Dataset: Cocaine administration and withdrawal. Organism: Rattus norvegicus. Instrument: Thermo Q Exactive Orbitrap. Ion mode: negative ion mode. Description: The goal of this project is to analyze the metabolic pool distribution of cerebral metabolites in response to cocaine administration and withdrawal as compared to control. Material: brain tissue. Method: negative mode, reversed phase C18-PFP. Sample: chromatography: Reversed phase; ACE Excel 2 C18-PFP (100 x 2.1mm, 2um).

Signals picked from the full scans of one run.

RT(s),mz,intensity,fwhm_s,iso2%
175,802.1,8.1e3,3,-
175,781.1,8.1e3,3,-
175,549.1,7.6e3,2,-
175,466.2,7.5e3,2,-
175,343.2,7.4e3,2,-
175,980.0,6.4e3,2,-
175,861.0,6.3e3,4,-
175,393.3,6.0e3,2,-
175,478.6,6.0e3,2,-
175,394.1,5.8e3,2,-
175,944.9,5.7e3,2,-
176,738.1,3.7e4,2,-
176,581.1,2.9e4,2,-
176,559.9,2.1e4,2,-
176,583.2,2.0e4,2,-
176,558.1,2.0e4,3,-
176,849.2,1.8e4,3,-
176,584.1,1.5e4,2,-
176,959.0,1.4e4,1,-
176,558.9,1.2e4,2,-
176,573.2,1.0e4,3,-
176,977.3,9.9e3,2,-
176,585.3,9.9e3,2,-
176,920.1,7.7e3,3,-
176,908.4,7.2e3,6,-
176,283.2,7.1e3,5,-
176,933.5,6.4e3,3,-
176,946.2,6.4e3,1,-
176,467.2,6.3e3,2,-
176,932.4,6.2e3,4,-
176,799.1,6.1e3,2,-
176,213.2,6.0e3,6,-
176,783.2,3.3e4,2,-
176,900.0,3.2e4,2,14
176,270.1,2.9e4,5,-
176,735.2,1.3e4,2,-
176,742.6,1.1e4,3,-
176,733.9,8.1e3,4,-
176,731.3,7.8e3,4,-
176,966.0,6.8e3,2,-
176,758.2,6.3e3,4,-
176,912.2,6.2e3,4,-
176,731.9,2.0e4,2,-
176,628.2,1.1e4,2,-
176,992.9,8.3e3,3,-
176,338.2,8.1e3,2,-
176,293.3,7.6e3,3,-
176,836.6,6.2e3,3,-
176,630.2,5.9e3,3,-
177,272.1,1.4e4,3,-
177,719.0,6.6e3,2,-
177,747.2,2.0e4,3,-
177,767.1,9.1e3,5,-
177,384.0,8.2e3,4,-
177,193.1,6.4e3,2,-
178,382.0,1.9e4,4,-
178,559.4,9.4e3,2,-
178,963.9,6.7e3,4,-
179,601.8,1.3e4,3,-
179,458.1,9.5e3,4,-
179,604.0,7.9e3,3,-
179,765.0,1.2e4,3,-
179,777.1,1.1e4,3,-
179,882.4,8.2e3,4,-
179,788.0,6.5e3,3,-
180,642.4,1.1e4,3,-
180,758.1,8.8e3,3,-
180,716.0,8.1e3,3,-
180,737.9,3.1e4,3,16
180,704.9,2.9e4,2,-
180,397.2,1.7e4,4,-
181,287.1,2.0e4,2,-
181,271.1,1.7e4,2,-
181,759.2,1.4e4,2,-
181,241.1,1.3e4,4,-
181,892.8,9.5e3,3,-
181,573.9,7.6e3,3,-
181,773.1,3.9e4,3,-
181,775.2,2.1e4,2,-
181,770.4,2.0e4,3,24
181,528.3,1.9e4,2,-
181,753.9,1.3e4,4,-
181,903.6,9.7e3,2,-
181,848.8,9.2e3,2,-
182,726.0,3.3e4,2,16
182,377.2,2.2e4,2,-
182,750.4,2.0e4,3,-
182,795.1,9.0e3,4,-
182,227.1,6.6e3,3,-
182,603.0,6.2e3,6,-
182,471.2,1.9e4,2,-
182,921.0,1.3e4,3,-
182,847.0,8.9e3,4,-
182,465.1,7.8e3,2,-
182,374.3,7.7e3,3,-
182,338.3,7.6e3,3,-
182,480.7,6.6e3,2,-
182,871.0,6.5e3,4,-
182,253.2,1.7e4,2,-
182,713.4,9.7e3,2,20
183,309.2,6.1e3,2,-
184,241.1,1.3e4,2,-
184,314.3,8.4e3,2,-
184,507.4,6.4e3,2,-
184,837.1,5.9e3,3,-
184,283.1,3.3e4,2,20
184,373.1,2.0e4,3,-
184,981.2,2.0e4,2,-
184,880.1,1.4e4,3,-
184,471.3,1.3e4,2,-
185,638.7,1.4e4,3,-
185,349.0,1.3e4,3,-
185,553.1,1.0e4,2,23
185,287.2,1.0e4,2,-
185,305.0,9.1e3,3,-
185,992.2,8.8e3,4,-
185,575.1,6.3e3,2,-
185,559.0,3.7e4,2,-
185,224.1,1.0e4,2,-
186,557.8,6.8e3,4,-
186,739.4,6.6e3,4,-
187,803.0,1.2e4,3,-
187,967.0,6.6e3,3,-
188,677.4,7.1e3,2,-
188,328.0,7.0e3,5,-
188,350.1,5.9e3,3,-
188,861.5,5.8e3,4,-
188,627.8,1.9e4,2,-
188,750.0,1.3e4,2,-
188,629.2,1.0e4,4,-
188,991.4,9.9e3,1,-
188,527.0,8.5e3,3,-
188,791.8,8.1e3,5,-
188,468.4,7.3e3,2,-
188,790.0,6.9e3,3,-
188,300.1,6.2e3,4,-
188,754.0,3.7e4,2,-
188,752.0,2.8e4,2,-
188,996.7,2.5e4,1,-
188,775.8,2.5e4,2,28
188,773.8,2.3e4,3,-
188,629.9,1.9e4,2,-
188,756.0,1.8e4,2,-
188,229.2,1.6e4,3,-
188,225.1,1.5e4,4,-
188,994.7,1.1e4,3,-
188,771.8,1.1e4,3,-
188,627.2,1.0e4,5,-
188,794.7,8.3e3,4,-
188,883.6,7.9e3,2,-
188,961.9,6.7e3,2,-
188,562.3,6.7e3,2,-
188,960.9,5.9e3,5,-
188,993.5,5.8e3,5,-
189,792.8,1.5e4,2,-
189,525.1,8.2e3,4,-
189,846.2,8.2e3,3,-
189,632.0,8.0e3,3,-
189,400.3,6.3e3,6,-
189,778.7,6.2e3,6,-
189,448.2,6.0e3,2,-
189,886.4,5.7e3,4,-
189,859.7,7.1e3,2,-
190,354.2,8.0e3,5,-
190,325.9,7.5e3,5,-
190,771.3,7.2e3,4,-
190,983.2,7.2e3,6,-
191,605.1,1.4e4,3,-
191,882.0,6.2e3,4,-
192,431.3,8.8e3,2,-
192,871.2,5.8e3,2,-
192,223.1,5.6e3,3,-
192,879.7,1.0e4,2,-
192,537.3,7.4e3,3,-
192,337.2,5.7e3,3,-
193,974.5,8.2e3,3,-
193,740.0,9.8e3,2,-
194,985.6,6.8e3,4,-
194,756.5,5.9e3,3,-
194,158.1,1.2e4,2,-
194,285.2,9.2e3,2,-
194,488.2,9.2e3,3,-
194,988.2,7.1e3,4,-
196,320.0,7.6e3,3,-
197,935.9,1.5e4,2,-
197,675.1,1.1e4,2,-
197,391.2,1.1e4,4,16
197,942.8,8.9e3,4,-
197,932.4,5.7e3,6,-
197,359.2,1.0e4,2,-
197,944.9,9.8e3,4,-
197,982.8,8.0e3,4,-
197,944.3,6.5e3,3,-
198,801.1,2.7e4,3,11
198,320.3,8.5e3,2,-
198,390.2,6.9e3,2,-
198,874.2,6.0e3,3,-
198,801.4,1.7e4,4,-
198,863.2,8.6e3,4,-
198,989.1,7.2e3,3,-
